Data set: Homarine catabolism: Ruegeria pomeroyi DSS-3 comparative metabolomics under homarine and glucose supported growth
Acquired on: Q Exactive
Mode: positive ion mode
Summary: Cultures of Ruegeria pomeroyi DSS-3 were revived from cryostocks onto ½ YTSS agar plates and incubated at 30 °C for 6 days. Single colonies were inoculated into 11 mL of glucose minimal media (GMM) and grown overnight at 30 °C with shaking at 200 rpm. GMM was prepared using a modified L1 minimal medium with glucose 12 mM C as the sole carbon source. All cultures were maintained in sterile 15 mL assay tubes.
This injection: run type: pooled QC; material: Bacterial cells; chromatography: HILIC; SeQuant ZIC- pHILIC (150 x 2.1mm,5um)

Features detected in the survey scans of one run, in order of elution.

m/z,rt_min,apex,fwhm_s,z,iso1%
256.2271,20.22,1.8e4,88,-,-
137.0710,20.25,1.8e4,39,-,-
260.0014,20.26,1.7e4,15,-,-
72.0451,20.28,1.6e4,55,-,-
141.0140,20.33,1.8e4,81,-,-
130.0613,20.33,1.7e4,33,-,-
137.0823,20.33,1.7e4,55,-,-
174.1126,20.34,1.7e4,28,-,-
96.0562,20.36,2.6e4,26,-,-
283.9538,20.36,2.0e4,16,-,-
107.0608,20.36,1.9e4,20,-,-
140.0213,20.37,8.0e4,17,-,-
112.0621,20.37,4.8e4,18,-,-
150.1026,20.37,2.0e4,118,-,-
120.0559,20.37,1.9e4,19,-,-
220.9902,20.39,1.7e4,18,-,-
86.0971,20.39,1.7e4,20,-,-
166.0503,20.40,1.9e4,146,-,-
95.0496,20.42,6.3e4,11,-,-
138.1052,20.42,2.0e4,5,-,-
331.0109,20.42,1.7e4,7,-,-
212.0741,20.43,4.0e4,21,-,-
122.0847,20.43,1.7e4,22,-,-
95.0245,20.45,6.3e4,164,-,-
184.1301,20.45,4.5e4,22,-,-
207.1092,20.45,4.1e4,29,-,-
229.1172,20.45,2.2e4,28,-,-
219.0474,20.45,2.1e4,19,-,-
164.0069,20.45,2.0e4,27,-,-
143.0551,20.45,1.7e4,21,-,-
248.1232,20.48,4.7e4,27,-,-
211.1693,20.48,2.0e4,60,-,-
391.9607,20.48,1.8e4,35,-,-
82.0144,20.50,1.4e5,104,-,-
184.1240,20.50,1.3e5,27,-,-
420.3316,20.50,2.2e4,13,-,-
114.0553,20.50,2.0e4,25,-,-
138.1051,20.50,1.9e4,6,-,-
272.1427,20.51,4.6e4,100,-,-
247.0892,20.51,2.4e4,22,-,-
187.1317,20.53,1.7e4,26,-,-
176.1223,20.54,5.0e4,25,-,-
95.0496,20.56,6.6e4,8,-,-
67.0424,20.56,1.7e4,25,-,-
60.0674,20.59,5.4e4,50,-,-
172.1162,20.61,1.7e4,17,-,-
154.0862,20.61,1.7e4,28,-,-
167.1035,20.62,2.0e4,32,-,-
130.0977,20.62,1.7e4,8,-,-
229.1435,20.65,1.9e4,124,-,-
234.1337,20.67,1.7e4,33,-,-
95.0497,20.70,7.4e4,14,-,-
61.0490,20.72,1.3e5,8,-,-
60.0673,20.73,5.9e4,4,-,-
74.0608,20.75,1.2e5,309,-,-
303.9585,20.75,2.8e4,15,-,-
94.5473,20.76,2.9e4,18,-,-
96.0813,20.86,2.1e4,89,-,-
140.0044,20.87,1.8e4,66,-,-
95.0497,20.89,5.7e4,13,-,-
135.1018,20.89,2.1e4,39,-,-
92.0375,20.92,1.7e5,63,1,7
119.0834,20.95,1.8e4,24,-,-
94.5459,20.97,4.2e4,13,-,-
181.1224,20.97,1.7e4,11,-,-
156.1021,21.00,1.8e4,156,-,-
187.9782,21.00,1.8e4,70,-,-
102.0747,21.01,1.8e4,9,-,-
127.0504,21.06,1.7e4,10,-,-
60.0674,21.08,4.6e4,11,-,-
151.0968,21.08,1.6e4,37,-,-
327.9436,21.09,1.8e4,30,-,-
196.9751,21.09,1.7e4,24,-,-
141.1135,21.11,6.4e4,45,-,-
140.0170,21.12,2.0e4,29,-,-
245.9686,21.12,1.8e4,52,-,-
362.9274,21.14,1.7e4,46,-,-
95.0497,21.17,6.6e4,16,-,-
157.9795,21.20,1.7e4,45,-,-
94.5463,21.22,3.3e4,21,-,-
149.0598,21.22,2.3e4,131,-,-
197.9720,21.22,1.9e4,102,-,-
72.0451,21.22,1.8e4,24,-,-
346.9500,21.26,2.0e4,64,-,-
128.9537,21.30,1.3e5,80,-,-
60.0674,21.30,4.3e4,13,-,-
121.9733,21.30,2.0e4,87,-,-
175.1230,21.31,1.9e4,56,-,-
94.5463,21.34,4.4e4,15,-,-
172.1161,21.37,1.7e4,13,-,-
128.9537,21.39,1.1e5,19,-,-
60.0673,21.39,4.4e4,8,-,-
229.1436,21.39,1.6e4,30,-,-
112.0621,21.41,3.3e4,23,-,-
143.0485,21.42,1.4e5,67,-,-
95.0496,21.42,6.9e4,9,-,-
181.9390,21.42,4.2e4,35,-,-
98.0969,21.42,2.0e4,6,-,-
259.9161,21.42,2.0e4,17,-,-
222.9655,21.44,3.3e4,55,-,-
280.9560,21.44,2.1e4,28,-,-
142.1227,21.44,2.0e4,173,-,-
141.0140,21.44,1.7e4,36,-,-
124.0589,21.45,1.9e4,40,-,-
183.9393,21.45,1.9e4,12,-,-
226.0533,21.45,1.8e4,26,-,-
224.9658,21.45,1.7e4,14,-,-
95.0496,21.48,7.7e4,13,-,-
343.2954,21.48,1.9e4,59,-,-
60.0674,21.52,4.4e4,30,-,-
199.9496,21.52,2.0e4,28,-,-
226.9671,21.52,1.7e4,22,-,-
234.1337,21.52,1.7e4,27,-,-
137.1155,21.53,1.9e4,34,-,-
270.0117,21.55,1.7e4,15,-,-
214.1802,21.56,1.7e4,12,-,-
85.0766,21.58,9.9e4,5,-,-
103.0870,21.58,7.1e4,4,-,-
119.0822,21.58,4.2e4,6,-,-
345.9159,21.58,2.1e4,20,-,-
136.9464,21.59,1.8e4,99,-,-
140.0819,21.61,6.7e4,192,-,-
114.0553,21.61,1.7e4,47,-,-
271.0080,21.61,1.6e4,59,-,-
103.5513,21.64,1.6e4,16,-,-
327.9436,21.66,1.7e4,36,-,-
162.9291,21.69,5.3e4,182,-,-
130.9667,21.70,2.0e4,35,-,-
155.1067,21.73,1.8e4,97,-,-
187.9449,21.73,1.8e4,9,-,-
149.0823,21.75,1.9e4,92,-,-
219.0475,21.75,1.8e4,8,-,-
95.0497,21.77,8.2e4,19,-,-
224.0998,21.77,2.3e4,16,-,-
82.5377,21.77,2.1e4,12,-,-
199.1806,21.77,2.1e4,43,-,-
260.9121,21.77,1.8e4,88,-,-
240.1424,21.77,1.7e4,24,-,-
434.9294,21.77,1.7e4,46,-,-
185.9406,21.78,2.0e4,33,-,-
61.0616,21.80,2.4e4,123,-,-
140.0168,21.80,1.8e4,13,-,-
245.9685,21.83,1.9e4,38,-,-
73.5325,21.83,1.8e4,26,-,-
141.0140,21.88,1.7e4,31,-,-
164.0336,21.88,1.7e4,71,-,-
119.0833,21.88,1.7e4,27,-,-
112.1124,21.89,5.5e4,669,-,-
174.1126,21.91,1.7e4,12,-,-
61.0489,21.97,1.4e5,4,-,-
492.3236,21.97,1.7e4,80,-,-
142.1228,22.03,1.8e4,46,-,-
94.5461,22.05,3.5e4,33,-,-
171.1380,22.05,1.9e4,45,-,-
95.0496,22.06,7.1e4,12,-,-
60.0674,22.09,4.4e4,34,-,-
104.0496,22.09,1.7e4,30,-,-
130.9666,22.14,1.7e4,32,-,-
202.9175,22.16,2.3e4,36,-,-
140.0213,22.17,7.9e4,71,-,-
195.0654,22.20,1.7e4,43,-,-
125.9864,22.20,1.6e4,27,-,-
143.0485,22.22,1.6e5,40,-,-
255.9624,22.22,1.8e4,31,-,-
119.0836,22.22,1.7e4,7,-,-
61.0489,22.25,1.5e5,6,-,-
188.1282,22.25,2.0e4,106,-,-
119.0825,22.28,2.5e4,8,-,-
95.0496,22.30,7.7e4,16,-,-
135.1018,22.30,2.2e4,28,-,-
176.1394,22.31,1.3e5,4,-,-
128.9537,22.31,1.2e5,83,-,-
141.1135,22.31,1.2e5,60,-,-
103.0870,22.31,1.2e5,4,-,-
117.0662,22.31,1.1e5,4,-,-
69.0455,22.31,8.9e4,4,-,-
102.0667,22.31,8.7e4,4,-,-
115.0869,22.31,7.7e4,5,-,-
162.0088,22.31,7.4e4,4,-,-
126.1027,22.31,6.6e4,6,-,-
117.1026,22.31,6.2e4,7,-,-
111.0920,22.31,6.0e4,4,-,-
117.1138,22.31,5.6e4,4,-,-
100.0874,22.31,5.4e4,4,-,-
175.1192,22.31,5.3e4,6,-,-
124.0871,22.31,5.2e4,15,-,-
131.0816,22.31,5.1e4,4,-,-
100.0510,22.31,4.9e4,8,-,-
94.5460,22.31,4.7e4,21,-,-
142.0975,22.31,4.4e4,8,-,-
145.0972,22.31,3.8e4,8,-,-
127.0504,22.31,3.6e4,7,-,-
154.0976,22.31,3.4e4,6,-,-
144.0768,22.31,3.1e4,5,-,-
76.0764,22.31,3.1e4,4,-,-
143.0815,22.31,2.5e4,12,-,-
133.0609,22.31,2.2e4,14,-,-
170.0271,22.31,1.9e4,12,-,-
164.0069,22.31,1.8e4,29,-,-
139.0866,22.31,1.8e4,14,-,-
142.0612,22.31,1.8e4,11,-,-
195.1227,22.33,1.7e4,54,-,-
261.9463,22.36,4.9e4,127,-,-
93.0453,22.38,1.8e4,27,-,-
211.1694,22.38,1.6e4,20,-,-
202.9219,22.39,3.1e4,86,-,-
221.0709,22.39,2.7e4,24,-,-
164.0336,22.41,2.1e4,61,-,-
220.9902,22.41,2.0e4,106,-,-
155.1179,22.41,1.8e4,8,-,-
155.1067,22.41,1.7e4,60,-,-
122.9701,22.44,2.1e4,157,-,-
226.9365,22.44,1.9e4,136,-,-
150.0268,22.49,3.8e4,190,-,-
140.0169,22.49,2.3e4,10,-,-
136.9464,22.50,1.7e4,41,-,-
223.0965,22.52,1.2e5,592,-,-
202.9973,22.52,1.7e4,37,-,-
61.0489,22.53,1.5e5,6,-,-
105.0744,22.53,1.9e4,29,-,-
77.0394,22.55,1.7e4,7,-,-
188.9416,22.55,1.7e4,94,-,-
362.9274,22.61,2.2e4,21,-,-
345.9159,22.61,1.9e4,53,-,-
96.0813,22.67,1.7e4,53,-,-
181.1224,22.67,1.7e4,21,-,-
140.0169,22.69,2.5e4,17,-,-
132.1021,22.71,1.8e4,101,-,-
245.9686,22.71,1.8e4,42,-,-
136.0217,22.74,3.2e4,96,-,-
60.0674,22.75,3.4e4,7,-,-
135.1018,22.75,1.8e4,11,-,-
139.0754,22.77,1.9e4,48,-,-
183.1017,22.78,2.3e4,23,-,-
72.0451,22.81,1.9e4,11,-,-
94.5458,22.85,4.4e4,12,-,-
159.0305,22.85,1.8e4,21,-,-
120.0559,22.85,1.7e4,14,-,-
236.9533,22.86,3.9e4,31,-,-
60.0673,22.86,2.7e4,6,-,-
240.1424,22.88,1.7e4,7,-,-
219.9835,22.88,1.7e4,21,-,-
108.0560,22.89,2.2e4,48,-,-
345.9160,22.89,1.8e4,39,-,-
346.9501,22.91,2.4e4,46,-,-
187.9781,22.91,2.2e4,67,-,-
95.0496,22.92,1.1e5,29,-,-
140.0213,22.94,7.5e4,42,-,-
94.5459,22.95,4.1e4,15,-,-
60.0673,22.95,3.0e4,5,-,-
201.9727,22.95,2.1e4,58,-,-
97.0653,22.95,1.8e4,18,-,-
259.1475,22.97,2.0e4,40,-,-
289.9582,22.99,2.4e4,39,-,-
288.9243,22.99,1.8e4,6,-,-
184.0293,23.00,2.1e4,34,-,-
201.0303,23.02,2.4e4,55,-,-
140.0165,23.02,2.0e4,16,-,-
199.1805,23.02,1.8e4,64,-,-
188.1282,23.02,1.7e4,31,-,-
223.0209,23.03,3.2e4,28,-,-
104.0496,23.03,1.9e4,26,-,-
226.0533,23.03,1.9e4,31,-,-
183.0285,23.05,1.2e5,114,-,-
165.0305,23.05,2.3e4,10,-,-
138.9689,23.05,2.0e4,27,-,-
178.9628,23.05,1.9e4,9,-,-
244.0331,23.05,1.9e4,19,-,-
218.9842,23.05,1.8e4,39,-,-
260.9117,23.05,1.8e4,6,-,-
267.9765,23.08,4.5e4,84,-,-
202.9176,23.08,1.7e4,7,-,-
149.0598,23.08,1.7e4,15,-,-
91.5429,23.08,1.7e4,6,-,-
437.9965,23.09,2.8e4,50,-,-
344.9553,23.09,1.6e4,32,-,-
95.0496,23.11,1.3e5,11,-,-
237.9874,23.11,1.1e5,176,-,-
221.0234,23.11,8.3e4,254,-,-
314.0015,23.11,4.8e4,66,-,-
232.9838,23.11,3.7e4,79,-,-
222.0242,23.11,2.6e4,18,-,-
254.9989,23.11,2.1e4,29,-,-
105.0431,23.11,1.9e4,34,-,-
92.0374,23.13,6.3e4,13,-,-
165.0639,23.13,4.4e4,71,-,-
120.0238,23.13,3.9e4,20,-,-
60.0674,23.13,2.7e4,22,-,-
127.0504,23.13,2.2e4,15,-,-
231.9830,23.14,1.2e5,119,-,-
239.9848,23.14,5.2e4,76,1,27
99.0408,23.14,2.0e4,22,-,-
226.9444,23.14,1.8e4,55,-,-
183.0816,23.16,2.5e4,10,-,-
140.0166,23.16,1.8e4,13,-,-
120.0908,23.17,2.0e4,76,-,-
259.0207,23.17,1.9e4,48,-,-
239.9643,23.19,4.9e4,96,-,-
238.9882,23.19,4.6e4,64,-,-
241.0188,23.19,4.4e4,50,-,-
166.0975,23.19,1.8e4,13,-,-
115.0869,23.19,1.8e4,14,-,-
206.9340,23.19,1.7e4,19,-,-
207.0728,23.20,3.4e4,66,-,-
271.0080,23.20,2.4e4,78,-,-
542.9402,23.20,1.8e4,32,-,-
453.9741,23.20,1.8e4,24,-,-
269.0106,23.22,6.5e4,140,-,-
140.0169,23.22,2.3e4,16,-,-
208.0394,23.22,2.2e4,49,-,-
396.9699,23.22,2.0e4,35,-,-
182.0313,23.23,1.0e5,105,-,-
239.0214,23.23,9.7e4,113,-,-
140.0819,23.23,8.0e4,81,-,-
223.9867,23.23,5.3e4,81,-,-
314.9977,23.23,3.9e4,37,-,-
226.0533,23.23,2.2e4,4,-,-
303.9593,23.23,1.9e4,21,-,-
121.9733,23.23,1.7e4,19,-,-
289.9583,23.25,1.8e4,24,-,-
497.9182,23.25,1.7e4,20,-,-
253.9652,23.26,6.4e4,82,1,26
226.0216,23.26,4.0e4,33,-,-
307.9564,23.26,2.1e4,47,-,-
225.0207,23.28,1.2e5,163,-,-
160.0968,23.28,1.7e4,38,-,-
124.0375,23.29,4.0e4,110,-,-
390.9396,23.29,2.6e4,94,-,-
245.0199,23.29,1.9e4,29,-,-
144.0517,23.29,1.8e4,18,-,-
127.0748,23.29,1.7e4,30,-,-
558.9178,23.29,1.7e4,10,-,-
140.0213,23.31,9.8e4,9,-,-
222.0574,23.31,8.1e4,118,-,-
192.0618,23.31,6.3e4,74,-,-
61.0422,23.31,4.4e4,109,-,-
311.9662,23.31,4.0e4,28,-,-
201.0390,23.33,6.5e4,105,-,-
200.0423,23.33,5.4e4,111,-,-
240.0222,23.33,4.6e4,43,-,-
325.9602,23.33,1.8e4,9,-,-
137.9839,23.34,1.1e5,616,-,-
199.0060,23.34,5.8e4,74,-,-
138.0275,23.34,2.6e4,113,-,-
523.8953,23.34,2.2e4,34,-,-
197.0168,23.36,4.2e4,88,-,-
247.9605,23.36,3.5e4,86,-,-
88.0511,23.36,3.2e4,139,-,-
218.9842,23.36,2.4e4,23,-,-
179.0540,23.36,2.3e4,18,-,-
226.9369,23.36,2.2e4,19,-,-
128.1072,23.36,1.8e4,24,-,-
313.0003,23.37,1.5e5,116,-,-
182.0238,23.37,9.9e4,90,-,-
167.0678,23.37,6.2e4,306,-,-
143.0109,23.37,5.5e4,134,-,-
238.0350,23.37,5.0e4,34,-,-
212.9860,23.37,4.8e4,77,-,-
179.0927,23.37,2.0e4,16,-,-
199.9963,23.37,1.9e4,35,-,-
121.9733,23.37,1.9e4,10,-,-
164.1364,23.37,1.8e4,16,-,-
195.9745,23.39,1.2e5,276,-,-
92.0374,23.39,4.7e4,7,-,-
240.9983,23.40,6.3e4,137,-,-
344.9553,23.40,2.6e4,11,-,-
225.9842,23.40,2.4e4,43,-,-
114.9557,23.40,2.0e4,13,-,-
214.9713,23.40,2.0e4,11,-,-
210.0724,23.40,1.8e4,67,-,-
496.9172,23.42,2.4e4,68,-,-
187.9782,23.42,2.2e4,26,-,-
144.0430,23.43,2.0e4,23,-,-
166.0503,23.43,1.9e4,18,-,-
102.0223,23.45,7.6e4,33,-,-
168.0438,23.45,5.8e4,59,-,-
157.0860,23.45,2.1e4,27,-,-
108.0579,23.45,2.1e4,44,-,-
523.8954,23.47,2.5e4,9,-,-
234.1336,23.47,2.1e4,35,-,-
325.9604,23.47,1.7e4,8,-,-
178.9628,23.47,1.7e4,23,-,-
171.0435,23.48,2.2e4,25,-,-
140.0213,23.50,8.8e4,97,-,-
270.0116,23.50,2.2e4,51,-,-
147.0917,23.50,1.7e4,10,-,-
185.0575,23.50,1.7e4,7,-,-
94.5458,23.51,5.0e4,23,-,-
158.1540,23.51,2.3e4,28,-,-
259.9633,23.51,2.0e4,10,-,-
197.9720,23.51,1.9e4,63,-,-
283.9540,23.53,2.4e4,67,-,-
155.0815,23.53,1.7e4,16,-,-
95.0444,23.55,7.6e4,57,-,-
96.9578,23.56,6.9e4,98,-,-
140.9973,23.56,5.0e4,110,-,-
260.9974,23.56,2.9e4,74,-,-
183.9393,23.56,2.1e4,15,-,-
104.9082,23.56,2.1e4,51,-,-
497.9178,23.56,1.7e4,7,-,-
